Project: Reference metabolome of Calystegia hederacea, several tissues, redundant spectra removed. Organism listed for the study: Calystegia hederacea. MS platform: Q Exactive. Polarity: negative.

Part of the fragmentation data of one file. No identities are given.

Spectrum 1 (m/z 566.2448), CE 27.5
     Ion m/z       height
=========================
      59.014            2
      61.988          100
      96.960            1

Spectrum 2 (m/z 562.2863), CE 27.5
     Ion m/z       height
=========================
      61.988          100
      78.959            1
     277.218            1
     365.271            2

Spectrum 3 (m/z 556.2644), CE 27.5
     Ion m/z       height
=========================
      61.988            2
      78.959           14
     140.012            3
     152.996            2
     196.038            3
     214.048            4
     277.217          100
     278.220            5
     474.262           43
     475.264            3

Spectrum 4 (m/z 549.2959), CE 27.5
     Ion m/z       height
=========================
      79.957            3
      96.960          100

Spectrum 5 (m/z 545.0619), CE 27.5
     Ion m/z       height
=========================
      59.014            4
      71.014            1
      79.957            5
      80.965            4
      82.961            2
      96.960          100
     191.056            3
     353.065            2
     447.093            2
     527.168            2

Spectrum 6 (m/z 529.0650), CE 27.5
     Ion m/z       height
=========================
      59.014            2
      79.957            3
      96.960          100
     431.099            1

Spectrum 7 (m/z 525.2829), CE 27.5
     Ion m/z       height
=========================
      61.988           55
     115.967           27
     253.217          100
     525.281           53

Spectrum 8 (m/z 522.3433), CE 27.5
     Ion m/z       height
=========================
      61.988          100

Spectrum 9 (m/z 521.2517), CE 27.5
     Ion m/z       height
=========================
      78.959           23
     152.996           18
     195.139           22
     223.134            9
     275.201            8
     278.220           10
     293.212          100
     295.228           37
     296.231           67
     521.251           70

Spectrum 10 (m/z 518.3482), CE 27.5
     Ion m/z       height
=========================
      61.988          100

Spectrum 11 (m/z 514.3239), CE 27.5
     Ion m/z       height
=========================
      61.988          100

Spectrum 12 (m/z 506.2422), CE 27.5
     Ion m/z       height
=========================
      56.614            1
      61.988          100
      70.875            4
     105.632            1
     107.365            1
     234.887            2
     244.475            2
     359.806            2
